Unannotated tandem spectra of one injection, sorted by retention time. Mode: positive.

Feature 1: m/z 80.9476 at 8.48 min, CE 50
w [<10%]: m/z 54.0339
s [>30%]: m/z 80.9477

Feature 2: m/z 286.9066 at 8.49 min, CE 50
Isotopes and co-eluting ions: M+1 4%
m [10-30%]: m/z 53.1350 / 65.7092 / 88.2358 / 99.5309 / 110.2215
s [>30%]: m/z 82.9448 / 90.9765

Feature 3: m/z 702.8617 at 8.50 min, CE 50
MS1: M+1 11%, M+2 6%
w [<10%]: m/z 274.8150 / 317.1933 / 386.6697 / 396.2614
s [>30%]: m/z 90.9764 / 158.9637 / 226.9511

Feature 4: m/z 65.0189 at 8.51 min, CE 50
s [>30%]: m/z 40.5824 / 45.8316 / 52.5476 / 56.6904 / 57.2810

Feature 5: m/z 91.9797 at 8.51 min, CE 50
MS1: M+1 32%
s [>30%]: m/z 42.0183 / 43.0704 / 47.0526 / 51.0249 / 52.9031 / 55.9905 / 56.0407 / 62.0410 / 65.0402 / 72.0953 / 74.0551 / 74.9004 / 78.9022

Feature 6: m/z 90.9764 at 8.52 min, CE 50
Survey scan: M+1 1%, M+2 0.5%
w [<10%]: m/z 40.7667 / 42.2197 / 65.0436 / 67.4837
m [10-30%]: m/z 46.9869
s [>30%]: m/z 90.9765

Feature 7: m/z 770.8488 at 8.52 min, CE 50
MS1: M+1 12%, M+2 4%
w [<10%]: m/z 88.0862 / 120.9529 / 250.0099 / 301.0788 / 362.9276
s [>30%]: m/z 90.9764 / 158.9639 / 226.9512

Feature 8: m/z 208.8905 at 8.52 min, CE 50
s [>30%]: m/z 47.4250 / 80.9479 / 82.9452 / 109.6948 / 115.8901 / 117.4661

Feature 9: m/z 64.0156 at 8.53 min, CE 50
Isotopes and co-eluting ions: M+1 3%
m [10-30%]: m/z 49.2255 / 61.9069
s [>30%]: m/z 64.0156

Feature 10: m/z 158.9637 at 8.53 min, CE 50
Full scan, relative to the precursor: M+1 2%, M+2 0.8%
s [>30%]: m/z 90.9765

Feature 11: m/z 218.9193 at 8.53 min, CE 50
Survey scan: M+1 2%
w [<10%]: m/z 80.9477 / 111.8553 / 146.1720
m [10-30%]: m/z 90.9765
s [>30%]: m/z 82.9448

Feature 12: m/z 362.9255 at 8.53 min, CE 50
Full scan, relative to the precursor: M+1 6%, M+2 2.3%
s [>30%]: m/z 60.0183 / 75.9880 / 86.9620 / 90.9767 / 112.0144 / 260.2570 / 281.2315

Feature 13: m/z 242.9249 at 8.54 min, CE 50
s [>30%]: m/z 51.0169 / 62.0228 / 73.9418 / 73.9466 / 73.9754 / 85.8943 / 85.9458 / 102.0901 / 102.1288 / 105.0450 / 112.8508 / 116.9274 / 129.0961 / 144.1452 / 160.1915 / 160.2073 / 163.1911 / 168.2002 / 178.0119 / 192.1769 / 205.1353 / 226.2432

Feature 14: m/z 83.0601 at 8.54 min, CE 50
m [10-30%]: m/z 83.0604
s [>30%]: m/z 42.0337

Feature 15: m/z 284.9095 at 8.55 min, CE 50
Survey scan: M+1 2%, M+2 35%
m [10-30%]: m/z 90.9768 / 103.6820 / 144.8271
s [>30%]: m/z 80.9477

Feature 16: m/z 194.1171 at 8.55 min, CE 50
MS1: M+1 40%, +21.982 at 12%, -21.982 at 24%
m [10-30%]: m/z 122.9770
s [>30%]: m/z 58.0650 / 135.0442 / 194.1182

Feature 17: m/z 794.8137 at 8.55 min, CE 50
s [>30%]: m/z 90.9765 / 102.0132 / 215.7465 / 313.2096 / 411.2741 / 469.3598 / 579.7905

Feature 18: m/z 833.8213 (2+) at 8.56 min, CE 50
s [>30%]: m/z 187.1765 / 226.9517 / 245.2308 / 472.7396 / 870.8214 / 978.9433 / 1029.0256 / 1210.1935

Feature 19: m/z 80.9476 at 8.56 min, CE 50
w [<10%]: m/z 46.7535 / 47.9270 / 66.4786
s [>30%]: m/z 80.9477

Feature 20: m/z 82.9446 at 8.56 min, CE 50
w [<10%]: m/z 60.9730
m [10-30%]: m/z 82.9449
s [>30%]: m/z 42.0338

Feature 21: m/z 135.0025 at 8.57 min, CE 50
s [>30%]: m/z 45.1732 / 73.7300

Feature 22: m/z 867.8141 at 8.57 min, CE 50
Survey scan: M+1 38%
s [>30%]: m/z 90.9769 / 216.9233 / 226.9504 / 260.8051

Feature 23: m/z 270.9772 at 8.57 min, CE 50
s [>30%]: m/z 67.4215 / 69.2277 / 92.4343 / 131.8979 / 135.0031 / 225.5604

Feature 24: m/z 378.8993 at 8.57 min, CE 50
s [>30%]: m/z 52.9021 / 77.7258 / 103.3089 / 207.3060 / 229.2831 / 250.4436

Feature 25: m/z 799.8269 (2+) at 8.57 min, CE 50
s [>30%]: m/z 193.0328 / 328.3141

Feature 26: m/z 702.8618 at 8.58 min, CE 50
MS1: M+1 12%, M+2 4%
w [<10%]: m/z 88.1040 / 101.1038 / 289.2671
s [>30%]: m/z 90.9765 / 158.9639 / 226.9514

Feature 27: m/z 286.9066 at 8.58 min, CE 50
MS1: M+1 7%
s [>30%]: m/z 69.8727 / 79.0909 / 82.9448 / 106.7652 / 131.2237 / 170.4717 / 180.0804 / 228.4124

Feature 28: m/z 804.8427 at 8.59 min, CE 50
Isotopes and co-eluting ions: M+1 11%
s [>30%]: m/z 90.9770 / 142.7299 / 370.4185

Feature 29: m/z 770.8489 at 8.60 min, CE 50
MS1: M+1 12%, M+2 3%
w [<10%]: m/z 201.1640 / 362.9262 / 520.6476
s [>30%]: m/z 90.9765 / 158.9636 / 226.9513

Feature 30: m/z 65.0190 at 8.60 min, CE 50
s [>30%]: m/z 44.2860 / 50.0549 / 59.1822

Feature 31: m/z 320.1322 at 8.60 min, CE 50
s [>30%]: m/z 79.0077 / 153.0280 / 209.8811 / 267.0533 / 320.1321

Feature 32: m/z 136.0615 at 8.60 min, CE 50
w [<10%]: m/z 119.0360
s [>30%]: m/z 136.0615

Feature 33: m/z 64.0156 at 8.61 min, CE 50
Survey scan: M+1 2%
m [10-30%]: m/z 44.4795 / 59.9855
s [>30%]: m/z 64.0158

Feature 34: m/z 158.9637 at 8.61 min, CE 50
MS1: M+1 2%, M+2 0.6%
w [<10%]: m/z 58.8921 / 72.0807
s [>30%]: m/z 90.9765

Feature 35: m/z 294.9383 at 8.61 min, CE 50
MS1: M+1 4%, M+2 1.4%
m [10-30%]: m/z 50.3753 / 94.5640 / 120.3737 / 158.9641 / 267.9425
s [>30%]: m/z 90.9764

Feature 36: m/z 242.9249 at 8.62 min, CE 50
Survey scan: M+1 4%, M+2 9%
s [>30%]: m/z 55.5488 / 73.1800 / 75.8342

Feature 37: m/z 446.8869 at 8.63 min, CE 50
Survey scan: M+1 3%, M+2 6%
s [>30%]: m/z 271.2999 / 369.6567

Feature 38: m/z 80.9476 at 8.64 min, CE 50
m [10-30%]: m/z 44.0145 / 76.0701
s [>30%]: m/z 80.9479

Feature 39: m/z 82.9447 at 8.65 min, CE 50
w [<10%]: m/z 47.7516 / 63.3804 / 66.1647 / 68.9482 / 80.2793
s [>30%]: m/z 42.0337

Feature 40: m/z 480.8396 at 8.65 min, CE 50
s [>30%]: m/z 77.8176 / 82.9447 / 83.5718 / 90.9766 / 279.1906 / 367.4665

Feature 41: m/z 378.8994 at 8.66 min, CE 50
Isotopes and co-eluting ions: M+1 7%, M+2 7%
s [>30%]: m/z 53.2380 / 56.6593 / 65.4757 / 70.7060 / 106.9501 / 131.9017 / 143.6407 / 248.4476 / 371.7196

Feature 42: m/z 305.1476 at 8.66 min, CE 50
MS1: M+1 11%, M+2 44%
m [10-30%]: m/z 105.1394 / 289.7326
s [>30%]: m/z 58.0652 / 91.0543 / 92.0575 / 173.0332 / 183.0427 / 185.0581 / 257.1255 / 259.1436

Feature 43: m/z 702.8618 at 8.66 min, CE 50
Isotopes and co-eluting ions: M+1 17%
s [>30%]: m/z 90.9766 / 111.8648 / 150.1281 / 158.9642 / 226.9519

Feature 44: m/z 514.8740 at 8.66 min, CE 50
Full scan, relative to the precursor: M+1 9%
s [>30%]: m/z 86.8967 / 105.4168 / 121.0089 / 121.0414 / 200.6578

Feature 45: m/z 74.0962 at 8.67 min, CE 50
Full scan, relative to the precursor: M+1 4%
m [10-30%]: m/z 46.0651
s [>30%]: m/z 74.0964

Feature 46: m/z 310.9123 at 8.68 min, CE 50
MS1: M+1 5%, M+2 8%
s [>30%]: m/z 68.1170 / 74.6544 / 85.4884 / 91.9931 / 94.2022 / 201.3782 / 269.1624

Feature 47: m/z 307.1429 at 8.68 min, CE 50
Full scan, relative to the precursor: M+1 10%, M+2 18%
s [>30%]: m/z 76.0247 / 252.7469 / 261.1383 / 273.9265

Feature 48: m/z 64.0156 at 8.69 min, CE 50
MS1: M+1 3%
s [>30%]: m/z 52.9493

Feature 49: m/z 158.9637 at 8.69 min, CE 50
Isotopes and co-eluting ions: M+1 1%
s [>30%]: m/z 47.7051 / 72.0808 / 74.7094 / 90.9770 / 107.9896 / 119.3064 / 139.6728

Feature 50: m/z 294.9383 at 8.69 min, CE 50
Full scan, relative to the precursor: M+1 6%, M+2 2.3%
s [>30%]: m/z 70.9975 / 90.9764 / 126.5001

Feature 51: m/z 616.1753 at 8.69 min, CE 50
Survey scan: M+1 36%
w [<10%]: m/z 355.0930 / 497.8524
m [10-30%]: m/z 483.1280
s [>30%]: m/z 497.1420 / 498.1498 / 557.1626 / 616.1763

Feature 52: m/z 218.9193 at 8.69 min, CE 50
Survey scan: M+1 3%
m [10-30%]: m/z 53.0789 / 56.3853 / 63.4544 / 65.8651 / 148.3380
s [>30%]: m/z 82.9449

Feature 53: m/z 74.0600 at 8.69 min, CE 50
w [<10%]: m/z 74.0601
s [>30%]: m/z 46.0651

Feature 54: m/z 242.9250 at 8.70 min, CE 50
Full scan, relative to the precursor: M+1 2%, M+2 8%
s [>30%]: m/z 51.6765 / 53.0227 / 53.4653 / 68.4787 / 69.2345 / 70.2427 / 83.8262 / 89.1985 / 115.5239 / 151.5918 / 153.0910 / 174.6899

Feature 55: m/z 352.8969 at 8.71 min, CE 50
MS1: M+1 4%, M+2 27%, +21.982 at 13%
s [>30%]: m/z 61.7763 / 64.8005 / 80.9479 / 90.9770 / 95.0761 / 109.7757 / 147.4299

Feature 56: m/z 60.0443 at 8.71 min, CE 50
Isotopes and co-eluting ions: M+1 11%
w [<10%]: m/z 42.0337 / 46.8590
s [>30%]: m/z 43.0178 / 60.0443

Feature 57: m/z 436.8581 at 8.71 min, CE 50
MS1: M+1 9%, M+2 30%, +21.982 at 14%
s [>30%]: m/z 58.4084 / 77.6791 / 103.8126 / 122.3261 / 133.9618 / 154.5558 / 219.0475

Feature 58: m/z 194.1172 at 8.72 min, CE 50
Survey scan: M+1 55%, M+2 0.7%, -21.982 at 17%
m [10-30%]: m/z 107.0492
s [>30%]: m/z 58.0651 / 135.0439 / 194.1172

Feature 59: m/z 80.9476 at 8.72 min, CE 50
s [>30%]: m/z 44.5294 / 46.7668 / 49.7246 / 80.9478

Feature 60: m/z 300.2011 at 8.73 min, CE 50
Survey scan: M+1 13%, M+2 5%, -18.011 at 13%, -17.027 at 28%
s [>30%]: m/z 89.0603 / 101.9422 / 150.0284 / 192.8956

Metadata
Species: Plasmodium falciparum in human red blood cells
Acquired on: Thermo Orbitrap Exploris 240
Time: 12 h
Health: infected
Treatment: vehicle (DMSO)
Strain: PfD7-GFP
Material: red blood cells
This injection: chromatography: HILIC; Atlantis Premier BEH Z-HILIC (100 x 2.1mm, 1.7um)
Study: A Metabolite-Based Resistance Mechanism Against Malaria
